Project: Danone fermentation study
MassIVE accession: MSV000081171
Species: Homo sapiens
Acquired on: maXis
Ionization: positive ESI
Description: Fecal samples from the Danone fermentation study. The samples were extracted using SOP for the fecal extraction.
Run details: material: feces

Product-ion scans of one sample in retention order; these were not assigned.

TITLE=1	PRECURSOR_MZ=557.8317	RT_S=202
89.0610[0.65]
133.0853[0.73]
166.0943[0.51]
177.1128[0.29]
210.1230[0.32]
219.1388[0.37]
254.1394[0.67]
294.9555[0.28]
337.1089[0.46]
345.1803[0.32]
349.1991[0.35]
511.1045[0.33]
527.3121[0.33]
549.3181[0.98]
549.7650[0.28]
549.8263[0.84]
555.8610[0.29]
557.8347[1.00]

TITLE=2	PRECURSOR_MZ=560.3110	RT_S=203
89.0596[0.11]
90.0679[0.04]
102.0644[0.05]
133.0880[0.05]
149.0611[0.05]
166.0903[0.07]
232.1358[0.05]
245.0686[0.04]
254.1461[0.07]
337.1056[0.10]
414.0984[0.05]
439.2455[0.05]
510.5172[0.04]
549.3167[0.14]
549.8297[0.08]
557.8348[0.10]
558.3521[0.04]
560.3109[1.00]

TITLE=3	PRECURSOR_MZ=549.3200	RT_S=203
89.0583[0.11]
131.0699[0.06]
131.9541[0.04]
133.0880[0.07]
166.1042[0.05]
177.1163[0.04]
210.1076[0.04]
233.0774[0.28]
265.1622[0.07]
276.1579[0.06]
293.1447[0.04]
310.2063[0.03]
337.1067[1.00]
338.1049[0.11]
339.1095[0.04]
390.8773[0.04]
477.3106[0.04]
528.9852[0.05]

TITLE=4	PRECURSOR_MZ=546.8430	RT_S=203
89.0590[0.10]
133.0884[0.06]
144.0791[0.04]
177.1171[0.05]
210.1190[0.10]
227.0379[0.03]
232.1460[0.04]
233.0769[0.16]
234.0803[0.04]
287.1504[0.06]
308.1267[0.03]
337.1031[1.00]
338.1073[0.14]
348.3197[0.05]
380.1683[0.04]
419.0618[0.04]
469.0579[0.06]
544.2871[0.05]

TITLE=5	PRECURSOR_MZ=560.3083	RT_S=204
89.0616[0.14]
124.0732[0.11]
133.0443[0.11]
155.1044[0.20]
160.9905[0.18]
209.1140[0.13]
229.1527[0.19]
243.1529[0.12]
245.0472[0.14]
303.0652[0.12]
313.0980[0.13]
337.1018[0.55]
353.0728[0.13]
482.9911[0.12]
549.3283[0.14]
557.7947[0.15]
557.8247[0.16]
560.3141[1.00]

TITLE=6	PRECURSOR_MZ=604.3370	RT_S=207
89.0580[0.06]
135.0435[0.05]
177.1122[0.08]
210.1257[0.05]
245.2317[0.04]
289.1035[0.23]
309.0256[0.06]
337.1087[0.15]
365.1334[0.05]
410.0513[0.05]
457.7293[0.05]
460.2470[0.05]
594.3486[0.07]
601.8270[0.12]
601.8635[0.18]
601.9344[0.05]
602.3569[0.20]
604.3378[1.00]

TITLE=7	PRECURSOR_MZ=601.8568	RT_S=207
89.0584[0.40]
133.0872[0.48]
177.1121[0.49]
188.0958[0.30]
210.1071[0.45]
220.9437[0.39]
231.0739[0.31]
252.1554[0.27]
289.0924[0.33]
318.2025[0.30]
323.1233[0.27]
337.0989[0.62]
356.1278[0.33]
524.2491[0.32]
582.3779[0.27]
590.8657[0.45]
593.3517[0.45]
601.8652[1.00]

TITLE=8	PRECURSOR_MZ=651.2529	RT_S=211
89.0572[0.01]
102.0707[0.01]
194.0628[0.01]
335.1808[0.02]
336.1455[0.01]
337.1046[1.00]
337.1365[0.22]
337.3246[0.01]
338.1052[0.21]
338.1461[0.06]
339.1033[0.01]
339.1605[0.02]
424.0883[0.01]
435.5095[0.01]
648.3579[0.04]
648.8591[0.04]
649.3645[0.02]

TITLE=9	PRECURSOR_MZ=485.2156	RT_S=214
155.0997[0.11]
208.1898[0.09]
223.1305[0.08]
256.9517[0.08]
285.1509[0.10]
286.9523[0.10]
301.9422[0.08]
316.1018[0.14]
330.0687[0.09]
368.4552[0.10]
385.1748[0.07]
389.1606[0.08]
397.1926[0.08]
427.2384[0.08]
437.2271[0.08]
445.1698[0.09]
469.1708[0.08]
485.2184[1.00]

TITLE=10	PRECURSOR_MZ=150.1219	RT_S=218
95.0484[0.20]
105.0346[1.00]
118.0671[0.24]
119.0734[0.16]
122.0236[0.25]
131.9557[0.19]
132.0058[0.14]
134.0994[0.37]
135.1034[0.83]

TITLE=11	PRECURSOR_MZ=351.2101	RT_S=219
83.0822[0.02]
95.0507[0.02]
119.0445[0.03]
135.1198[0.03]
151.0976[0.03]
181.0717[0.03]
206.9278[0.02]
211.1319[0.02]
231.9705[0.02]
264.1301[0.03]
279.6982[0.03]
286.1813[0.02]
329.8951[0.02]
333.2041[0.02]
336.0887[0.02]
349.1611[0.04]
349.1960[0.13]
351.2152[1.00]

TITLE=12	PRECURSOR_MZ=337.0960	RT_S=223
105.0723[0.06]
150.1091[0.05]
197.0205[0.06]
217.1612[0.06]
244.1823[0.05]
248.9198[0.08]
265.1847[0.06]
280.2747[0.08]
306.0905[0.08]
310.9117[0.05]
335.1858[1.00]

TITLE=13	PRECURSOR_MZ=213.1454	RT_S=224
87.0654[0.08]
99.0442[0.06]
100.0466[0.05]
101.0653[0.06]
105.0360[0.05]
106.0357[0.06]
130.0852[0.10]
131.9704[0.05]
133.1014[0.08]
135.1202[0.10]
136.1196[0.07]
137.0925[0.06]
143.9947[0.08]
149.0593[0.09]
150.0570[0.06]
173.0817[0.05]
202.0899[0.07]
213.1438[1.00]

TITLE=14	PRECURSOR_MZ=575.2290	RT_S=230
131.0616[0.05]
193.0865[0.04]
261.1111[0.42]
261.7953[0.05]
262.1111[0.10]
331.1094[0.05]
335.1863[0.08]
337.0309[0.07]
337.1042[1.00]
338.1042[0.10]
339.1090[0.13]
365.1366[0.20]
365.2068[0.05]
366.1454[0.08]
415.1370[0.04]
427.5190[0.05]
499.2430[0.05]
544.6643[0.13]

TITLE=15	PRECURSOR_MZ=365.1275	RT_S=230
128.0357[0.50]
167.1477[0.61]
197.1136[0.34]
200.1013[0.32]
201.0758[0.34]
209.0480[0.36]
234.1010[0.32]
244.0964[0.36]
270.1987[0.31]
283.0251[0.31]
293.0468[0.31]
309.1678[0.38]
321.1722[0.49]
349.2072[0.53]
351.1510[0.34]
359.9790[0.46]
363.1799[1.00]
363.2226[0.53]

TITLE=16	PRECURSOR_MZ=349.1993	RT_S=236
95.0510[0.09]
123.1206[0.06]
165.0921[0.10]
187.0541[0.09]
187.1253[0.06]
197.0126[0.06]
201.0857[0.11]
233.0298[0.06]
241.1170[0.08]
259.0936[0.06]
260.1301[0.06]
261.1097[0.14]
293.2039[0.08]
305.0356[0.08]
317.7123[0.12]
332.1442[0.10]
347.1822[0.12]
349.1969[1.00]

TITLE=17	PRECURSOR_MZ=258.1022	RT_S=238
77.0394[0.05]
105.0335[0.19]
117.0892[0.14]
160.9914[0.11]
163.0748[0.26]
164.0785[0.17]
165.0804[0.07]
177.0675[0.06]
179.0023[0.21]
197.0117[0.39]
197.0841[0.26]
206.0865[0.20]
209.0665[0.13]
215.0224[0.52]
216.0255[0.07]
239.1239[0.07]
240.1317[0.05]
258.1017[1.00]

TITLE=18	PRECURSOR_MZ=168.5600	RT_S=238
77.0405[0.05]
95.0504[0.10]
105.0348[1.00]
106.0383[0.10]
112.9927[0.06]
115.0103[0.07]
131.0026[0.28]
133.0146[0.06]
143.9972[0.08]
151.0299[0.18]
157.0534[0.07]
160.9929[0.10]
164.9710[0.08]
165.0092[0.14]
166.0586[0.14]
167.0049[0.06]

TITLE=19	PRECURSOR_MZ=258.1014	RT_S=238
105.0346[0.27]
117.0924[0.13]
154.0694[0.07]
163.0753[0.49]
164.0789[0.37]
179.0014[0.24]
197.0129[0.61]
197.0843[0.24]
198.0846[0.06]
206.0878[0.34]
209.0667[0.05]
215.0230[0.84]
216.0256[0.13]
218.0706[0.06]
233.0319[0.07]
239.1321[0.06]
240.1307[0.07]
258.1018[1.00]

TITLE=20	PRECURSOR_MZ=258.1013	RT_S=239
78.0403[0.05]
105.0353[0.36]
106.0373[0.07]
112.8599[0.05]
154.0759[0.05]
163.0756[0.24]
164.0814[0.21]
166.0623[0.06]
178.9046[0.05]
179.0011[0.10]
197.0138[0.17]
197.0860[0.12]
206.0810[0.09]
215.0217[0.19]
216.0276[0.08]
235.9965[0.06]
239.1712[0.05]
258.1009[1.00]

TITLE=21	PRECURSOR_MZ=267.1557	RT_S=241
93.0737[0.07]
118.0489[0.06]
123.0622[0.05]
145.1022[0.04]
165.1301[0.08]
180.0191[0.06]
188.0231[0.06]
207.1179[0.04]
208.1377[0.04]
209.0417[0.04]
209.0778[0.04]
212.0132[0.04]
221.0084[0.04]
222.0888[0.10]
231.0892[0.10]
233.1539[0.05]
241.0144[0.05]
267.1561[1.00]

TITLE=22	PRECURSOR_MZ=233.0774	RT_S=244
119.0842[0.02]
127.0683[0.02]
133.0630[0.04]
138.0478[0.02]
181.0996[0.03]
191.9685[0.03]
199.0461[0.02]
201.9880[0.02]
204.0660[0.02]
215.0212[0.12]
215.0839[0.03]
233.0781[1.00]

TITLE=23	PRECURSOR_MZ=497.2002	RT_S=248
95.0486[0.10]
117.0577[0.05]
233.1537[0.06]
235.1314[0.05]
251.0566[0.06]
259.0952[1.00]
260.0969[0.21]
261.0641[0.05]
261.1086[0.34]
321.2040[0.06]
346.1642[0.05]
403.0857[0.06]
414.9037[0.05]
437.1729[0.07]
457.0430[0.05]
457.9322[0.05]
468.0472[0.06]
476.2144[0.06]

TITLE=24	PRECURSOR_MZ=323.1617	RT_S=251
108.0475[0.14]
111.1162[0.07]
134.0160[0.10]
136.9142[0.10]
139.0743[0.08]
168.0765[0.11]
181.0736[0.08]
189.0624[0.08]
190.0692[0.13]
215.0212[0.07]
245.1411[0.11]
246.9070[0.11]
249.0848[0.08]
252.8997[0.08]
304.1517[0.10]
316.1181[0.08]
321.1289[0.09]
323.1623[1.00]

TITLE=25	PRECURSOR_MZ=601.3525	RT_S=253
107.0489[0.42]
149.0698[0.04]
189.1245[0.12]
190.1296[0.03]
231.0752[0.02]
261.1097[0.08]
283.1689[1.00]
284.1716[0.14]
286.1389[0.03]
305.1305[0.03]
307.1720[0.02]
331.1542[0.02]
338.0166[0.02]
353.0077[0.02]
365.1350[0.25]
391.1887[0.04]
408.0719[0.03]
514.8542[0.03]

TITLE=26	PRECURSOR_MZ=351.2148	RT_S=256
106.9883[0.07]
122.9417[0.08]
164.9319[0.05]
193.1071[0.06]
207.1018[0.07]
215.0140[0.05]
220.8731[0.06]
227.0714[0.06]
239.0854[0.04]
249.0574[0.12]
259.1831[0.06]
261.9068[0.05]
264.0276[0.07]
291.1866[0.06]
330.0057[0.05]
331.0506[0.06]
349.1811[0.11]
351.2124[1.00]

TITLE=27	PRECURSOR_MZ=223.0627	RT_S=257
97.9661[0.18]
142.0914[0.18]
147.1412[0.18]
148.0834[0.13]
150.0924[0.13]
151.0317[0.18]
151.0912[0.12]
152.0544[0.12]
182.9818[0.14]
191.1372[0.21]
205.0779[0.15]
205.1223[0.13]
207.0425[0.18]
208.0420[0.13]
209.0133[0.53]
210.0325[0.18]
217.0950[0.15]
223.0636[1.00]

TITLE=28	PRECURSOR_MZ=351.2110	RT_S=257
101.0611[0.04]
149.0589[0.07]
161.1280[0.06]
176.9358[0.07]
194.0798[0.05]
214.0730[0.04]
224.1758[0.06]
251.1110[0.08]
282.9113[0.07]
287.0166[0.06]
291.1758[0.06]
327.1637[0.05]
331.2232[0.06]
333.3126[0.07]
349.1593[0.06]
349.1988[0.15]
351.2118[1.00]

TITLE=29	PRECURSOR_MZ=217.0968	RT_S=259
83.0915[1.00]
98.0217[0.80]
105.0305[0.93]
111.0770[0.50]
151.9467[0.39]
162.0857[0.50]
173.9647[0.86]
177.0057[0.57]
179.0063[0.55]
180.0015[0.55]
195.0444[0.68]
197.0100[0.41]
215.0253[0.57]

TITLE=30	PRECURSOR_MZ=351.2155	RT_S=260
123.1141[0.06]
131.0847[0.07]
147.0884[0.06]
156.1464[0.07]
172.9523[0.09]
189.0413[0.05]
210.0092[0.06]
224.0254[0.06]
229.0746[0.07]
233.0790[0.07]
235.1646[0.07]
277.0751[0.06]
301.0450[0.06]
306.8961[0.07]
332.1335[0.06]
336.1977[0.06]
349.1740[0.05]
351.2121[1.00]

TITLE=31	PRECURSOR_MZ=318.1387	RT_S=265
105.0712[0.09]
112.9834[0.08]
130.9980[0.08]
139.0764[0.08]
149.0594[1.00]
149.0985[0.09]
150.0622[0.73]
151.0676[0.09]
178.0601[0.08]
207.1796[0.08]
211.0711[0.15]
225.0981[0.07]
233.0742[0.09]
235.1074[0.07]
239.0982[0.08]
256.0417[0.09]
273.0456[0.08]
318.1400[0.16]

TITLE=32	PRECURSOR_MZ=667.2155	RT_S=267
107.0483[0.01]
123.0493[0.01]
136.0836[0.01]
136.1189[0.01]
219.0494[0.01]
228.9488[0.01]
311.1994[0.01]
336.3464[0.01]
337.1042[0.42]
338.1063[0.07]
339.1157[0.01]
347.8134[0.01]
352.6898[0.01]
353.0990[1.00]
354.1035[0.21]
355.1111[0.05]
447.1042[0.01]
511.3522[0.01]

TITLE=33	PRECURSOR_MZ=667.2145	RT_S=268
119.0820[0.02]
135.0695[0.02]
170.1232[0.02]
257.1742[0.02]
295.1265[0.02]
297.9390[0.02]
321.2167[0.02]
337.0356[0.02]
337.1038[0.44]
338.1085[0.15]
339.1049[0.03]
351.3983[0.02]
353.0989[1.00]
354.0975[0.25]
355.1104[0.05]
451.2148[0.01]
501.3586[0.02]
557.7453[0.02]

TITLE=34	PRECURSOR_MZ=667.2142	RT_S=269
110.0731[0.05]
121.1027[0.04]
135.0805[0.04]
259.1136[0.05]
263.0939[0.04]
336.9796[0.04]
337.1062[0.81]
338.1115[0.10]
351.1818[0.05]
353.1001[1.00]
354.1029[0.18]
355.1098[0.05]
355.1982[0.05]
365.1509[0.06]
370.2643[0.05]
426.0445[0.04]
455.3378[0.04]
460.5349[0.04]

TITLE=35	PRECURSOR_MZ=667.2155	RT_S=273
97.0648[0.08]
158.0767[0.09]
204.9463[0.07]
332.9142[0.07]
335.2238[0.16]
337.1059[1.00]
338.1003[0.18]
339.1111[0.07]
353.0996[0.81]
354.0949[0.15]
354.9581[0.07]
355.1060[0.08]
462.1362[0.11]
549.2277[0.11]
576.3558[0.07]
586.9600[0.08]
609.8063[0.07]
643.7996[0.09]

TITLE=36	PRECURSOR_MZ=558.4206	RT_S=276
117.0903[0.82]
125.0588[0.31]
125.0987[0.66]
136.9536[0.40]
154.0469[0.36]
175.1314[0.34]
196.9057[0.31]
227.1324[0.54]
231.1624[0.47]
245.1423[0.37]
247.1463[0.35]
251.1908[0.42]
337.1058[0.73]
386.8965[0.43]
466.8685[0.33]
503.2938[0.33]
541.3953[0.63]
558.4260[1.00]

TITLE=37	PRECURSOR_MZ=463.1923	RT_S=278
89.0577[0.05]
153.1245[0.05]
221.1905[0.05]
258.1979[0.05]
301.1048[0.06]
318.1279[0.04]
319.1499[0.04]
320.1570[0.05]
345.1492[0.04]
347.1110[0.08]
348.1309[0.04]
406.1061[0.07]
427.2547[0.04]
431.2298[0.05]
460.9476[0.04]
461.2475[0.05]
461.2668[0.07]
463.1946[1.00]

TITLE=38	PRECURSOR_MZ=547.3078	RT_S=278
115.0497[0.08]
148.9610[0.09]
217.1567[0.12]
233.0818[0.13]
239.0903[0.08]
261.1112[0.09]
293.2181[0.11]
337.1057[1.00]
338.1036[0.24]
439.1127[0.10]
497.9500[0.10]
511.3162[0.09]
526.9816[0.09]
527.3576[0.08]
529.2917[0.09]
533.2895[0.08]
545.2930[0.12]
545.3441[0.14]

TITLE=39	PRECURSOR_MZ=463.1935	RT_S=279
121.0976[0.06]
149.0533[0.05]
158.1201[0.05]
159.1196[0.08]
191.1529[0.06]
197.0532[0.05]
197.1100[0.06]
203.1048[0.06]
226.1226[0.05]
237.1420[0.05]
243.0794[0.06]
256.9603[0.04]
347.1080[0.18]
392.0982[0.05]
431.2856[0.06]
438.9902[0.05]
461.2838[0.06]
463.1959[1.00]

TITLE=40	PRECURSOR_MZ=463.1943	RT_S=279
133.0998[0.06]
149.0587[0.06]
155.0296[0.07]
233.0722[0.07]
265.1165[0.10]
272.0538[0.06]
322.1500[0.08]
323.1351[0.06]
323.2114[0.07]
329.2161[0.08]
329.7776[0.06]
342.8489[0.08]
347.1052[0.10]
362.2710[0.07]
397.8654[0.07]
461.2402[0.10]
461.2901[0.07]
463.1902[1.00]

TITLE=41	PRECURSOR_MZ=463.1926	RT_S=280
117.0903[0.05]
154.0926[0.05]
165.0851[0.05]
171.1029[0.05]
219.1018[0.05]
242.1475[0.09]
243.0950[0.10]
255.1588[0.06]
273.1639[0.05]
362.0920[0.05]
371.1951[0.07]
439.1951[0.05]
443.2611[0.05]
444.2872[0.06]
460.1696[0.05]
460.2069[0.05]
461.2005[0.05]
463.1953[1.00]

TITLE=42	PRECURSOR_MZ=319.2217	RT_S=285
85.0640[0.04]
134.9970[0.04]
177.1107[0.04]
197.0149[0.05]
201.0457[0.05]
209.1366[0.04]
210.1201[0.04]
219.0523[0.04]
235.1302[0.04]
250.0380[0.05]
261.1487[0.06]
269.1405[0.05]
275.0927[0.03]
287.1051[0.05]
299.1324[0.07]
317.1177[0.04]
317.2038[0.04]
319.2229[1.00]

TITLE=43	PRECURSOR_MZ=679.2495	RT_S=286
115.0739[0.04]
206.1130[0.03]
255.0955[0.04]
256.1622[0.04]
269.0703[0.03]
335.0876[0.08]
337.1036[0.55]
338.1080[0.11]
350.9577[0.04]
365.1378[1.00]
366.1359[0.22]
367.1393[0.04]
390.1501[0.04]
534.8233[0.03]
618.3724[0.04]
624.1387[0.05]
663.2314[0.04]
677.3736[0.08]

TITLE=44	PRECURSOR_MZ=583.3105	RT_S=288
268.9607[0.08]
306.8639[0.06]
336.2041[0.06]
337.1067[0.58]
375.2557[0.07]
387.2306[0.07]
389.2589[0.08]
402.1848[0.08]
409.2547[0.06]
412.1967[0.08]
435.2494[0.06]
437.2193[0.08]
537.1518[0.09]
545.9681[0.09]
551.1990[0.07]
580.3533[0.11]
581.3467[0.09]
583.3122[1.00]

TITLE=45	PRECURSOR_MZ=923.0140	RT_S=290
245.9362[0.08]
247.9344[0.15]
248.9122[0.09]
250.9127[0.07]
319.9325[0.12]
321.9286[0.11]
341.9406[0.07]
433.9332[0.05]
453.9467[0.10]
454.9368[0.05]
565.9589[0.11]
655.9787[0.05]
657.9622[0.08]
677.9762[0.41]
678.9802[0.06]
789.9913[0.54]
790.9896[0.07]
923.0112[1.00]

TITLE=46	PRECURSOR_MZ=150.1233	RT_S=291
105.0315[0.16]
130.9664[0.10]
134.0956[0.09]
135.1050[1.00]

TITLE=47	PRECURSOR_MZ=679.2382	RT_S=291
97.0278[0.05]
100.9484[0.05]
163.9682[0.05]
226.9550[0.05]
309.0239[0.05]
314.6589[0.06]
335.2206[0.07]
337.1054[0.70]
338.1123[0.16]
356.9421[0.05]
365.1366[1.00]
366.1398[0.23]
367.1414[0.15]
424.9117[0.05]
578.9708[0.05]
623.1624[0.05]
676.3699[0.07]
677.3151[0.09]

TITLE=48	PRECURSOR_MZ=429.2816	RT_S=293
135.0767[0.09]
147.0539[0.12]
176.0942[0.11]
176.1491[0.09]
239.1661[0.09]
241.1505[0.07]
261.0085[0.06]
271.0230[0.08]
298.9791[0.09]
313.2209[0.07]
318.9561[0.09]
328.9773[0.07]
345.2377[0.14]
351.1507[0.06]
367.1792[0.06]
387.2403[0.07]
427.2461[0.17]
429.2847[1.00]

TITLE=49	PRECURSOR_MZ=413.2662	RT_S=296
90.9541[0.07]
133.0278[0.10]
133.0997[0.10]
155.9231[0.09]
172.1260[0.09]
195.0130[0.08]
203.0718[0.08]
211.1091[0.09]
255.1543[0.12]
267.0066[0.07]
309.0150[0.07]
338.8537[0.10]
352.4104[0.11]
364.8755[0.09]
383.1160[0.07]
385.1421[0.09]
387.1578[0.09]
413.2687[1.00]

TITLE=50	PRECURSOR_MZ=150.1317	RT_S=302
105.0340[0.45]
121.0180[0.16]
132.0059[0.09]
134.0973[0.08]
135.1036[1.00]
136.1088[0.26]

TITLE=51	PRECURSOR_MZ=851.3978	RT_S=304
184.0556[0.04]
214.8677[0.03]
237.9421[0.03]
261.0999[0.03]
262.9560[0.03]
305.8901[0.03]
363.1254[0.04]
437.1941[1.00]
438.1937[0.31]
439.1607[0.04]
439.2103[0.04]
513.3005[0.03]
677.0099[0.03]
688.2148[0.03]
720.2958[0.03]
730.9246[0.03]
807.9954[0.13]
809.0033[0.05]

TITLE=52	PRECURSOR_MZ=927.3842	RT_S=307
204.1001[0.07]
207.1199[0.06]
225.0944[0.05]
245.9396[0.05]
319.9185[0.10]
454.9378[0.08]
566.9662[0.08]
567.2559[0.10]
678.9849[0.07]
790.9882[0.08]
807.3367[0.06]
867.3613[0.18]
868.3768[0.10]
922.8648[0.08]
923.0131[1.00]
924.0195[0.31]
925.0237[0.11]
927.3875[0.40]

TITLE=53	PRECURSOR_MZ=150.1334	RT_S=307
88.9530[0.10]
105.0069[0.11]
105.0302[0.35]
106.0340[0.18]
125.9391[0.06]
135.1044[1.00]
136.1137[0.09]

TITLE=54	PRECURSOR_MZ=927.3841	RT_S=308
184.0739[0.05]
321.9287[0.06]
339.1475[0.05]
454.9390[0.07]
455.9268[0.07]
574.9919[0.06]
627.2969[0.08]
677.9845[0.07]
687.3005[0.05]
790.9941[0.25]
791.9849[0.06]
867.3954[0.08]
868.3514[0.07]
922.8732[0.06]
923.0132[1.00]
924.0079[0.37]
924.9930[0.09]
927.3857[0.49]

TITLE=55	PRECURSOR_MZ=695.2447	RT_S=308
161.0547[0.06]
179.1465[0.08]
238.1509[0.07]
269.8161[0.07]
337.0996[0.11]
338.1029[0.07]
356.1382[0.07]
365.1356[0.07]
381.0799[0.14]
381.1333[1.00]
382.1416[0.22]
393.2898[0.06]
486.3348[0.06]
531.3402[0.07]
537.5939[0.08]
551.0175[0.06]
559.3560[0.06]
693.4449[0.10]

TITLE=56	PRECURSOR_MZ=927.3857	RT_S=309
83.0514[0.13]
195.1126[0.08]
247.9307[0.18]
319.9526[0.08]
321.0289[0.08]
321.9306[0.10]
433.9433[0.12]
489.2157[0.15]
677.9869[0.12]
678.9736[0.17]
679.9841[0.12]
790.9825[0.17]
854.4350[0.08]
922.0106[0.11]
923.0128[1.00]
924.0011[0.31]
924.9993[0.12]
927.3876[0.51]

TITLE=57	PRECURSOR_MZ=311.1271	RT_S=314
105.0268[0.08]
109.1045[0.06]
125.0208[0.07]
135.0840[0.06]
142.9375[0.47]
149.0596[0.20]
160.9528[0.07]
167.1077[0.07]
174.1449[0.15]
215.0949[0.07]
231.1208[0.06]
235.0949[0.09]
254.1299[0.06]
277.2052[0.06]
277.2427[0.07]
291.1989[0.07]
309.1270[0.11]
311.1238[1.00]

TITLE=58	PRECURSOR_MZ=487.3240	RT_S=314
95.0088[0.09]
152.0043[0.13]
155.0875[0.12]
173.0659[0.07]
181.0299[0.08]
190.9568[0.09]
198.9939[0.11]
204.9235[0.07]
230.1137[0.07]
255.1210[0.08]
263.2152[0.08]
271.1119[0.08]
381.6591[0.08]
449.2473[0.09]
461.3017[0.09]
484.3288[0.13]
485.1930[0.08]
487.3233[1.00]

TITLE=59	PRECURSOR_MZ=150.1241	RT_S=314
103.0564[0.01]
104.0072[0.01]
105.0333[0.08]
107.9494[0.01]
122.0898[0.01]
134.0945[0.02]
135.1030[0.15]
150.1269[1.00]

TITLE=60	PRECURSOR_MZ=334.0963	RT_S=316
105.0333[0.12]
149.0593[1.00]
150.0631[0.15]
151.0654[0.01]
179.0022[0.02]
197.0119[0.03]
215.0223[0.05]
285.0637[0.01]
334.0972[0.26]

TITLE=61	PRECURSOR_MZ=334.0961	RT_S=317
105.0336[0.11]
149.0595[1.00]
150.0631[0.15]
179.0017[0.01]
197.0126[0.02]
215.0231[0.04]
285.0633[0.01]
334.0969[0.21]

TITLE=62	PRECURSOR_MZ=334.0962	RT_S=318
105.0335[0.15]
106.0373[0.01]
149.0592[1.00]
150.0634[0.14]
160.9902[0.01]
179.0018[0.04]
197.0130[0.05]
215.0213[0.06]
285.0627[0.02]
334.0958[0.31]

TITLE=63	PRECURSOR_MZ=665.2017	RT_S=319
149.0556[0.01]
173.1215[0.01]
334.0913[0.01]
337.1046[1.00]
338.1060[0.21]
339.1091[0.03]
349.1915[0.01]
351.0831[0.06]
351.1140[0.06]
351.2046[0.02]
352.1205[0.02]
353.0800[0.15]
353.2303[0.01]
354.0779[0.03]
355.2173[0.02]
392.2352[0.01]
442.0945[0.01]
663.4128[0.01]

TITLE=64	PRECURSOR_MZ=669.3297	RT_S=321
158.9650[0.09]
334.0977[0.10]
337.0572[0.10]
337.1046[0.41]
337.1918[0.12]
338.1097[0.39]
353.0452[0.19]
353.0819[1.00]
354.0795[0.36]
355.1834[0.19]
355.2177[0.26]
355.2782[0.14]
373.2242[0.73]
374.2340[0.16]
391.2398[0.20]
395.1232[0.08]
481.2810[0.13]
669.3313[0.57]

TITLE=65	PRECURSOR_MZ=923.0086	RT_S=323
175.9864[0.05]
245.9368[0.06]
246.9247[0.08]
247.9344[0.22]
250.9116[0.09]
299.9258[0.05]
319.9331[0.11]
321.9303[0.18]
341.9337[0.07]
453.9492[0.08]
545.9571[0.06]
565.9631[0.18]
566.9550[0.05]
677.9765[0.38]
678.9794[0.08]
789.9898[0.60]
791.0042[0.07]
923.0180[1.00]

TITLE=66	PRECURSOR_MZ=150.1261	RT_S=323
91.0571[0.01]
105.0332[0.23]
106.0307[0.03]
115.0428[0.01]
120.0816[0.01]
122.0226[0.01]
122.0963[0.01]
128.0191[0.01]
132.0069[0.01]
134.0978[0.08]
135.1054[0.14]
136.1083[0.02]
150.1261[1.00]

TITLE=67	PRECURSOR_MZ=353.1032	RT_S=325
111.0789[0.02]
143.0047[0.04]
152.1008[0.02]
179.0010[0.02]
181.0580[0.02]
182.0196[0.03]
200.1173[0.02]
213.0822[0.02]
221.0925[0.02]
230.1333[0.02]
233.0378[0.03]
233.0784[1.00]
234.0815[0.14]
271.0744[0.02]
293.0988[0.03]
334.2040[0.03]
351.3238[0.03]
353.0998[0.57]

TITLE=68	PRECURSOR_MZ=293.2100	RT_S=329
83.0871[0.06]
91.0535[0.04]
95.0495[0.07]
97.0620[0.09]
121.0672[0.06]
135.1139[0.05]
162.9988[0.05]
164.1225[0.05]
174.9492[0.07]
209.1409[0.06]
213.9739[0.06]
223.1309[0.05]
235.1226[0.07]
237.0957[0.05]
247.2010[0.05]
275.1545[0.07]
291.1728[0.08]
293.2130[1.00]

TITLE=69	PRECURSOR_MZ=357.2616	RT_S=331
122.0329[0.03]
124.9381[0.04]
163.0713[0.13]
170.1228[0.04]
222.0080[0.06]
233.2316[0.04]
235.1336[0.05]
240.1932[0.04]
255.1398[0.04]
279.8717[0.04]
288.8704[0.04]
313.0276[0.04]
313.1815[0.05]
329.0283[0.04]
355.1799[0.04]
355.2293[0.07]
355.2799[0.12]
357.2598[1.00]

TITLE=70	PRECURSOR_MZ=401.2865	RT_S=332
107.0807[0.08]
113.0574[0.08]
151.0019[0.08]
151.0410[0.10]
183.0449[0.08]
184.0755[0.09]
197.0195[0.08]
224.8697[0.13]
225.1150[0.10]
231.0598[0.10]
276.1745[0.10]
285.0511[0.10]
311.2008[0.09]
330.2157[0.09]
399.1898[0.15]
399.2575[0.11]
399.3076[0.08]
401.2876[1.00]

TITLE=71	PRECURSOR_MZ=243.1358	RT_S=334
111.0807[0.05]
118.9184[0.06]
165.9901[0.05]
202.0211[0.07]
203.1434[0.04]
209.7875[0.11]
223.1356[0.07]
225.7745[0.07]
233.0186[0.06]
243.1343[1.00]

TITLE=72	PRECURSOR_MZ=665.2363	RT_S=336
108.9838[0.02]
135.1073[0.02]
142.9512[0.02]
270.2523[0.02]
335.1245[0.04]
337.1041[0.78]
338.1057[0.15]
339.1136[0.03]
339.1771[0.02]
351.1199[1.00]
352.1259[0.24]
353.0760[0.02]
353.1252[0.07]
357.1903[0.02]
421.2168[0.02]
663.2826[0.02]
663.3234[0.02]
663.3627[0.02]

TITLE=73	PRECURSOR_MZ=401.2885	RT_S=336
133.1015[0.02]
135.1167[0.02]
145.0119[0.01]
168.0941[0.02]
213.1170[0.02]
215.1778[0.01]
261.1418[0.02]
263.0540[0.01]
284.1534[0.01]
289.1050[0.02]
303.0361[0.02]
309.1220[0.02]
330.1832[0.02]
345.1485[0.03]
352.2209[0.02]
399.2059[0.04]
399.3115[0.03]
401.2883[1.00]

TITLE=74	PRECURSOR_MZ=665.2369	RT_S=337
175.9039[0.03]
226.9516[0.03]
239.1852[0.02]
288.8287[0.03]
303.1726[0.02]
335.1079[0.04]
337.1056[0.89]
338.1068[0.20]
339.1094[0.03]
339.1863[0.03]
351.1205[1.00]
352.1210[0.15]
353.1642[0.02]
365.1605[0.02]
373.9105[0.03]
435.0089[0.02]
653.8978[0.02]
663.4280[0.08]
